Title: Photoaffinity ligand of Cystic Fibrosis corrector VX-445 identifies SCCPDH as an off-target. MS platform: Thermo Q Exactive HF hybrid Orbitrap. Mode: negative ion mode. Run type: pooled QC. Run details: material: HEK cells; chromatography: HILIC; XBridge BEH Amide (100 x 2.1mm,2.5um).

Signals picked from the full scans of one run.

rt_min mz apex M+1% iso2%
0.02 224.909 8.3e4 - -
0.03 106.041 2.7e5 - -
0.03 307.856 5.0e4 - -
0.03 100.904 2.6e4 - -
0.03 482.789 1.7e5 - -
0.03 353.849 6.8e4 - -
0.03 335.862 5.0e4 - -
0.03 476.776 3.5e4 - -
0.03 480.794 3.5e4 45 -
0.03 191.931 6.5e4 - -
0.03 554.719 5.2e4 19 24
0.03 308.864 4.9e4 - -
0.03 484.790 4.0e4 - -
0.04 326.830 1.4e5 5 28
0.04 334.864 8.8e4 - -
0.04 338.859 7.0e4 - -
0.04 189.931 5.6e4 - -
0.04 136.861 3.6e4 - -
0.04 145.941 3.5e4 - -
0.04 628.720 3.2e4 - -
0.04 340.855 3.2e4 - -
0.05 358.847 2.7e4 - -
0.20 106.041 1.3e5 - -
0.25 164.836 3.5e4 - -
0.27 160.841 1.1e5 - -
0.28 162.839 1.1e5 - -
0.39 117.928 4.2e4 - -
0.41 106.041 1.3e5 - -
0.41 255.822 2.6e4 - -
0.49 106.041 1.9e5 - -
0.49 173.926 4.4e4 - -
0.50 99.926 3.7e4 - -
0.53 115.920 6.2e4 - -
0.55 100.933 1.3e5 - -
0.56 106.041 9.7e4 - -
0.59 144.923 5.2e4 - -
0.64 106.041 2.4e5 - -
0.77 106.041 2.2e5 - -
0.84 106.040 8.6e4 - -
0.89 106.041 2.1e5 - -
0.90 192.928 7.3e4 - -
0.95 132.867 2.7e5 - -
0.95 116.928 2.4e5 - -
0.99 106.041 2.5e5 - -
0.99 83.025 2.7e4 - -
1.03 190.928 2.3e5 - -
1.04 106.041 1.1e5 - -
1.07 106.041 1.0e5 - -
1.15 106.041 2.3e5 - -
1.16 489.278 1.1e5 29 -
1.18 485.069 1.4e5 19 11
1.18 106.041 2.3e5 - -
1.18 589.063 5.3e4 40 -
1.18 825.110 5.1e4 52 -
1.19 507.122 2.6e5 31 22
1.19 473.283 6.6e4 41 -
1.19 447.092 4.0e4 - -
1.19 595.102 3.6e4 - -
1.19 603.115 3.4e4 - -
1.19 403.066 8.1e4 - -
1.19 211.046 7.1e4 - -
1.19 596.228 6.3e4 - -
1.19 330.046 4.9e4 - -
1.19 613.113 4.4e4 - -
1.19 301.012 3.1e4 - -
1.19 557.109 3.0e4 - -
1.20 493.070 1.7e5 39 -
1.20 523.080 9.8e4 - -
1.20 658.159 6.2e4 44 -
1.20 434.102 4.8e4 - -
1.20 435.099 3.6e4 - -
1.20 803.199 2.3e5 70 48
1.20 387.098 1.8e5 23 22
1.20 376.052 6.2e4 - -
1.20 74.991 5.9e4 - -
1.20 92.022 4.6e4 - -
1.20 584.139 3.6e4 - -
1.20 579.070 3.4e4 - -
1.20 250.145 3.3e4 - -
1.21 359.084 2.2e5 19 12
1.21 150.008 1.1e5 - -
1.21 463.096 6.2e4 - -
1.21 567.089 5.8e4 47 -
1.21 583.121 5.2e4 47 35
1.21 421.227 4.2e4 - -
1.21 687.132 3.9e4 58 -
1.21 657.140 3.2e4 - -
1.21 661.116 2.8e4 - -
1.21 433.103 1.7e5 - -
1.21 655.070 7.1e4 54 -
1.21 445.085 6.9e4 - -
1.21 495.066 3.9e4 - -
1.21 597.082 3.6e4 - -
1.21 614.114 3.0e4 62 -
1.21 524.080 2.9e4 - -
1.21 248.973 2.8e4 - -
1.21 581.282 2.7e4 - -
1.21 317.072 2.6e4 - -
1.21 196.996 1.5e5 - -
1.21 581.051 1.3e5 47 30
1.21 879.217 9.1e4 - -
1.21 509.101 8.6e4 33 -
1.21 195.999 8.1e4 - -
1.21 316.074 5.9e4 - -
1.21 227.004 5.8e4 - -
1.21 539.094 5.1e4 39 -
1.21 255.197 3.0e4 - -
1.22 293.180 1.9e5 17 -
1.22 435.082 1.6e5 28 17
1.22 373.063 1.2e5 18 -
1.22 170.028 7.3e4 - -
1.22 659.119 5.4e4 58 -
1.22 98.949 4.9e4 - -
1.22 307.195 2.9e4 - -
1.22 285.065 2.4e5 8 -
1.22 389.077 1.7e5 27 23
1.22 372.065 1.5e5 - -
1.22 357.014 1.1e5 - -
1.22 167.019 9.1e4 - -
1.22 269.212 7.2e4 - -
1.22 465.075 4.9e4 - -
1.22 733.139 4.5e4 46 -
1.22 347.029 4.1e4 - -
1.22 501.052 3.4e4 - -
1.22 93.019 3.4e4 - -
1.22 226.025 3.4e4 - -
1.22 565.287 2.8e4 - -
1.22 323.172 2.7e4 - -
1.22 295.155 2.7e4 - -
1.23 585.100 1.2e5 38 31
1.23 553.251 6.1e4 - -
1.23 450.060 6.0e4 - -
1.23 495.049 5.7e4 - -
1.23 509.027 5.3e4 - -
1.23 553.037 4.3e4 - -
1.23 279.164 4.2e4 - -
1.23 337.206 4.1e4 - -
1.23 155.144 3.9e4 - -
1.23 207.139 3.9e4 - -
1.23 571.047 3.4e4 - -
1.23 657.068 2.9e4 - -
1.23 537.018 2.7e4 - -
1.23 583.029 2.6e4 - -
1.23 877.218 1.5e5 78 -
1.23 505.051 8.0e4 - -
1.23 226.007 7.8e4 - -
1.23 479.214 5.6e4 33 -
1.23 283.264 4.0e4 - -
1.23 96.960 3.7e4 - -
1.23 293.050 3.5e4 - -
1.23 311.223 3.1e4 - -
1.23 369.087 2.9e4 - -
1.24 298.047 2.8e5 6 12
1.24 106.040 2.5e5 - -
1.24 431.032 1.1e5 - -
1.24 309.175 9.0e4 - -
1.24 523.063 7.6e4 36 27
1.24 880.217 5.1e4 42 -
1.24 249.150 3.9e4 - -
1.24 513.077 3.0e4 - -
1.24 627.288 3.0e4 - -
1.24 599.061 2.9e4 - -
1.24 92.025 2.6e4 - -
1.24 381.232 2.6e4 - -
1.24 952.238 6.2e4 - -
1.24 376.024 4.0e4 - -
1.24 247.044 3.9e4 - -
1.24 418.214 3.3e4 - -
1.24 242.060 3.2e4 - -
1.24 353.216 2.9e4 - -
1.24 528.071 2.7e4 - -
1.25 271.228 1.6e5 20 -
1.25 299.259 1.1e5 25 -
1.25 421.030 8.0e4 - -
1.25 313.239 6.0e4 - -
1.25 316.057 5.3e4 - -
1.25 283.192 3.9e4 - -
1.25 954.236 3.2e4 - -
1.25 451.058 2.9e4 - -
1.25 255.233 2.8e4 - -
1.25 451.040 4.8e4 - -
1.25 451.182 4.5e4 - -
1.25 427.033 4.3e4 - -
1.25 464.222 4.3e4 - -
1.25 433.030 3.5e4 - -
1.25 286.065 3.3e4 - -
1.25 287.062 2.8e4 - -
1.25 221.155 2.7e4 - -
1.25 579.303 2.6e4 - -
1.25 433.012 2.2e5 24 -
1.25 507.031 1.8e5 40 -
1.25 511.080 1.5e5 35 -
1.25 451.023 9.1e4 25 46
1.25 391.161 7.4e4 - -
1.25 391.056 6.5e4 - -
1.25 353.201 5.4e4 - -
1.25 283.080 4.6e4 - -
1.25 423.188 4.3e4 - -
1.25 295.068 4.2e4 - -
1.25 491.214 3.7e4 - -
1.25 475.219 3.4e4 - -
1.25 377.022 3.3e4 - -
1.25 432.032 3.1e4 - -
1.25 359.011 3.1e4 - -
1.25 538.259 2.6e4 - -
1.26 361.063 1.5e5 16 19
1.26 375.025 1.3e5 - -
1.26 449.044 1.2e5 - -
1.26 417.211 9.3e4 - -
1.26 497.029 7.8e4 39 -
1.26 951.237 7.2e4 - -
1.26 213.149 6.8e4 - -
1.26 479.017 4.5e4 - -
1.26 525.042 3.9e4 - -
1.26 282.995 3.8e4 - -
1.26 595.298 3.3e4 - -
1.26 477.198 3.0e4 - -
1.26 183.012 2.8e4 - -
1.26 435.187 2.0e5 19 -
1.26 389.182 6.7e4 - -
1.26 253.145 6.7e4 - -
1.26 152.035 5.3e4 - -
1.26 953.236 5.2e4 - -
1.26 611.293 5.1e4 - -
1.26 397.227 3.1e4 - -
1.26 294.982 2.7e4 - -
1.27 463.219 1.6e5 - -
1.27 537.256 1.0e5 - -
1.27 293.176 9.2e4 - -
1.27 197.808 6.8e4 - -
1.27 509.011 6.0e4 - -
1.27 317.055 4.7e4 - -
1.27 465.018 3.4e4 - -
1.27 302.005 3.3e4 - -
1.27 209.154 3.3e4 - -
1.27 150.988 3.2e4 - -
1.27 309.170 3.1e4 - -
1.27 243.196 2.9e4 - -
1.27 565.251 2.8e4 - -
1.27 230.986 2.7e4 - -
1.27 343.213 2.6e4 - -
1.27 521.261 8.4e4 30 -
1.27 285.207 7.7e4 22 -
1.27 241.144 6.8e4 - -
1.27 239.092 4.9e4 - -
1.27 505.266 3.8e4 - -
1.27 269.176 3.2e4 - -
1.27 451.219 3.1e4 - -
1.27 585.009 3.0e4 - -
1.27 525.256 2.8e4 - -
1.27 459.224 2.7e4 - -
1.28 168.030 5.5e4 - -
1.28 509.260 4.5e4 - -
1.28 450.043 3.5e4 - -
1.28 437.061 1.6e5 24 -
1.28 419.193 1.0e5 24 -
1.28 447.224 9.1e4 - -
1.28 509.224 7.4e4 - -
1.28 243.124 4.8e4 - -
1.28 465.198 3.8e4 - -
1.28 315.137 3.6e4 - -
1.28 168.999 3.4e4 - -
1.28 271.013 3.4e4 - -
1.28 167.836 3.4e4 - -
1.28 403.161 3.2e4 - -
1.28 247.000 2.8e4 - -
1.28 507.245 2.8e4 - -
1.28 255.160 2.8e4 - -
1.28 195.810 6.7e4 - -
1.28 347.011 5.9e4 - -
1.28 435.224 5.6e4 - -
1.28 454.052 4.8e4 - -
1.28 199.805 4.1e4 - -
1.28 433.208 3.6e4 - -
1.28 257.176 3.5e4 - -
1.28 315.254 2.9e4 - -
1.28 299.187 2.9e4 - -
1.28 549.256 2.7e4 - -
1.28 337.185 2.7e4 - -
1.29 243.160 1.1e5 20 -
1.29 477.234 5.2e4 - -
1.29 194.988 3.9e4 - -
1.29 579.029 3.7e4 - -
1.29 193.087 3.0e4 - -
1.29 437.203 2.8e4 - -
1.29 403.198 6.1e4 - -
1.29 431.229 4.1e4 - -
1.29 377.146 4.0e4 - -
1.29 329.161 3.8e4 - -
1.29 199.134 3.6e4 - -
1.29 323.169 3.1e4 - -
1.29 359.171 3.1e4 - -
1.29 1025.255 2.6e4 - -
1.30 106.041 2.7e5 - -
1.30 183.004 1.4e5 - -
1.30 215.165 6.8e4 - -
1.30 449.203 4.7e4 - -
1.30 405.177 3.6e4 - -
1.30 271.192 3.5e4 - -
1.30 421.172 3.1e4 - -
1.30 315.182 3.1e4 - -
1.30 349.151 3.0e4 - -
1.30 283.155 2.7e4 - -
1.30 583.298 2.6e4 - -
1.30 211.097 7.9e4 - -
1.30 375.166 5.6e4 - -
1.30 270.208 5.2e4 - -
1.30 417.177 3.0e4 - -
1.30 169.833 2.8e4 - -
1.31 211.046 1.1e5 - -
1.31 219.030 1.1e5 - -
1.31 93.009 7.9e4 - -
1.31 151.039 6.7e4 - -
1.31 97.066 6.1e4 - -
1.31 347.135 5.8e4 - -
1.31 335.135 4.6e4 - -
1.31 373.151 3.6e4 - -
1.31 301.166 3.2e4 - -
1.31 229.144 7.5e4 - -
1.31 185.118 5.2e4 - -
1.31 283.111 5.1e4 - -
1.31 288.044 4.4e4 - -
1.31 144.045 4.2e4 - -
1.31 309.153 3.8e4 - -
1.31 169.086 3.6e4 - -
1.31 283.138 3.1e4 - -
1.31 425.007 2.7e4 - -
1.31 188.986 2.6e4 - -
1.32 121.029 2.5e5 10 -
1.32 358.994 1.0e5 - -
1.32 99.045 1.0e5 - -
1.32 242.039 9.5e4 - -
1.32 215.092 9.2e4 - -
1.32 187.007 8.6e4 - -
1.32 135.044 6.1e4 - -
1.32 146.054 4.7e4 - -
1.32 201.149 3.8e4 - -
1.32 152.001 3.2e4 - -
1.32 137.060 2.9e4 - -
1.32 363.043 1.5e5 20 -
1.32 434.991 6.4e4 - -
1.32 213.113 4.2e4 - -
1.32 333.120 3.8e4 - -
1.32 183.102 3.2e4 - -
1.32 289.042 2.9e4 - -
1.32 404.999 2.6e4 - -
1.32 377.004 1.6e5 26 -
1.32 301.006 1.6e5 - -
1.32 317.037 1.3e5 - -
1.32 361.151 6.0e4 - -
1.32 318.037 2.8e4 - -
1.32 501.036 2.7e4 - -
1.32 362.876 2.6e4 - -
1.32 190.993 2.6e4 - -
1.33 423.009 1.3e5 24 -
1.33 405.017 5.2e4 - -
1.33 368.999 3.9e4 - -
1.33 347.029 3.4e4 - -
1.33 319.140 3.4e4 - -
1.33 199.097 1.0e5 - -
1.33 215.129 9.8e4 - -
1.33 380.033 7.5e4 - -
1.33 157.086 5.0e4 - -
1.33 429.012 4.7e4 - -
1.33 333.018 3.5e4 - -
1.33 111.044 3.2e4 - -
1.33 369.036 2.9e4 - -
1.34 171.102 2.3e5 - -
1.34 353.014 1.4e5 23 43
1.34 187.134 7.1e4 - -
1.34 113.060 6.0e4 - -
1.34 346.031 5.4e4 - -
1.34 305.124 5.1e4 - -
1.34 557.922 4.4e4 - -
1.34 465.234 3.8e4 - -
1.34 154.992 3.6e4 - -
1.34 332.998 2.7e4 - -
1.34 415.165 2.6e4 - -
1.34 505.011 7.5e4 28 -
1.34 493.230 6.5e4 - -
1.34 491.163 5.0e4 - -
1.34 315.145 4.8e4 - -
1.34 155.107 4.1e4 - -
1.34 363.166 3.8e4 - -
1.34 153.091 3.2e4 - -
1.34 365.024 2.7e4 - -
1.35 333.156 9.6e4 - -
1.35 227.092 6.2e4 - -
1.35 127.039 4.8e4 - -
1.35 257.140 4.6e4 - -
1.35 455.014 3.9e4 - -
1.35 353.004 3.2e4 - -
1.35 379.161 3.1e4 - -
1.35 447.028 2.9e4 - -
1.35 139.076 2.8e4 - -
1.35 201.113 1.8e5 13 -
1.35 407.193 8.0e4 - -
1.35 510.990 4.9e4 - -
1.35 481.230 4.3e4 - -
1.35 257.103 3.9e4 - -
